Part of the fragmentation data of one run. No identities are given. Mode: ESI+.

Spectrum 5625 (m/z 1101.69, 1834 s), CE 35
Peak m/z = 665.25 1083.63 647.44 485.26 1043.50 607.29 486.32 339.20 892.37 891.50
norm. int. = 100 30 27 22 18 11 8 7 7 5

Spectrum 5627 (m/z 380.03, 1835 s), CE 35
Peak m/z = 311.93
norm. int. = 100

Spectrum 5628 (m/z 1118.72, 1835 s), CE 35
Peak m/z = 928.05 557.22 682.34 1100.39 312.28 339.35
norm. int. = 100 99 48 36 24 17

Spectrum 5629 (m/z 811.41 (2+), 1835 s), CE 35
Peak m/z = 736.64 680.14 737.47 788.23 1164.59 722.80 666.12 1165.59 680.98 1221.69
norm. int. = 100 46 25 18 15 15 12 12 10 7

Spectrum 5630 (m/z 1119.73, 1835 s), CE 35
Peak m/z = 995.55 1008.72 1044.79 1061.47 903.65 878.84 655.11 680.71 709.67 956.39
norm. int. = 100 89 83 64 43 43 41 36 35 17

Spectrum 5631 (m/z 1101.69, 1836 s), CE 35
Peak m/z = 665.29 1083.71 647.44 1043.47 485.28 486.32 891.46 607.21 339.31 646.82
norm. int. = 100 27 23 19 15 9 7 6 5 5

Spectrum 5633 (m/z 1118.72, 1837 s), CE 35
Peak m/z = 682.30 887.50 907.23 867.06 606.75
norm. int. = 100 60 54 48 25

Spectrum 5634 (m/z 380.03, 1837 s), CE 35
Peak m/z = 311.96
norm. int. = 100

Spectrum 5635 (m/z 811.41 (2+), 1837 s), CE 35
Peak m/z = 736.69 680.19 737.47 788.25 722.67 666.14 1165.59 681.08 1164.55 789.02
norm. int. = 100 47 30 15 15 15 15 12 11 8

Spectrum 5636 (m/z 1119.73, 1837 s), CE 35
Peak m/z = 1064.94 676.23 1061.51 1055.58 809.18 1091.89 865.82 760.47 891.26 485.63
norm. int. = 100 76 76 66 61 44 34 29 27 26

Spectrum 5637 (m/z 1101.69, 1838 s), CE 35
Peak m/z = 665.26 647.36 1083.59 1043.38 485.31 607.31 486.27 892.46 891.35 339.31
norm. int. = 100 32 29 25 19 10 9 7 7 5

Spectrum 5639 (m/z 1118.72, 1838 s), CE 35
Peak m/z = 647.08 971.19 689.48 502.47 421.24 1008.88 823.47 794.45
norm. int. = 100 61 59 55 51 46 25 22

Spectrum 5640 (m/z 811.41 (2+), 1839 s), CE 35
Peak m/z = 736.66 680.13 737.49 1164.47 1165.58 666.07 788.44 680.97 722.64 787.83
norm. int. = 100 52 23 17 15 14 13 12 11 9

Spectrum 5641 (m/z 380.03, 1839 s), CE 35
Peak m/z = 311.96
norm. int. = 100

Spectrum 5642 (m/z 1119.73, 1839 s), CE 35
Peak m/z = 823.05 1119.92 976.82 988.50 552.23 874.43 745.20 654.48 847.51 417.02
norm. int. = 100 60 45 45 41 36 32 30 24 23

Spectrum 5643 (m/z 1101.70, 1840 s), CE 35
Peak m/z = 665.36 647.24 1083.58 485.27 1043.57 892.30 607.27 486.32 988.56 891.36
norm. int. = 100 28 28 18 17 9 9 6 6 5

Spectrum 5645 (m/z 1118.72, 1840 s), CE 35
Peak m/z = 1090.21 829.49 747.39 877.83 1009.29 956.47 761.79 1090.84 610.38 919.83
norm. int. = 100 68 54 46 36 36 32 25 17 16

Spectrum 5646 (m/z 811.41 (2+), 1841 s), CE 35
Peak m/z = 736.62 680.10 788.11 737.57 666.12 1164.53 681.01 1165.59 793.63 1065.41
norm. int. = 100 46 21 19 14 14 11 10 10 7

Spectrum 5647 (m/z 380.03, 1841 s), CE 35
Peak m/z = 311.89
norm. int. = 100

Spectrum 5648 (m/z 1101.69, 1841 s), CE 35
Peak m/z = 665.22 647.24 1083.63 1043.60 485.30 486.26 607.31 970.46 892.41 988.42
norm. int. = 100 28 28 17 17 8 7 6 5 5

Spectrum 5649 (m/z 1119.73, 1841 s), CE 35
Peak m/z = 891.18 627.46 1061.28 1101.92 849.41 664.07 910.16 1089.46 674.30
norm. int. = 100 62 60 55 43 33 28 22 9

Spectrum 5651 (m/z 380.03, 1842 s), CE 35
Peak m/z = 311.96
norm. int. = 100

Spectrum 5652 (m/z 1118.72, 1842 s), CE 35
Peak m/z = 355.29 666.48 592.99 633.05 1060.80
norm. int. = 100 95 78 69 24

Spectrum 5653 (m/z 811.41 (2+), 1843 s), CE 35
Peak m/z = 736.60 680.12 737.44 788.13 1164.57 666.11 722.62 1165.55 681.01 793.62
norm. int. = 100 49 22 18 16 16 14 11 10 9

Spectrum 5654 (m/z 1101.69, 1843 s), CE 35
Peak m/z = 665.35 1083.52 647.35 485.32 1043.54 891.39 970.59 607.29 892.36 504.40
norm. int. = 100 33 26 15 15 7 6 6 6 5

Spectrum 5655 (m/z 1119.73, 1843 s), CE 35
Peak m/z = 982.80 862.25 935.51 893.29 870.94 552.22
norm. int. = 100 31 29 28 28 23

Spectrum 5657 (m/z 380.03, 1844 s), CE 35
Peak m/z = 311.93
norm. int. = 100

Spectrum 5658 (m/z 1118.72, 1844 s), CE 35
Peak m/z = 957.01 952.94 612.74 908.79 795.57 959.29
norm. int. = 100 91 38 31 27 25

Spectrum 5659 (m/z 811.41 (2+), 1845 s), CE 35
Peak m/z = 736.98 680.17 736.26 788.53 681.05 1165.56 1164.56 666.15 722.74 793.70
norm. int. = 100 55 36 21 16 16 16 14 11 10

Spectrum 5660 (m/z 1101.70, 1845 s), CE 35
Peak m/z = 665.24 647.32 1083.64 1043.43 485.27 607.28 892.51 486.19 339.19 891.38
norm. int. = 100 33 32 15 13 9 8 6 6 5

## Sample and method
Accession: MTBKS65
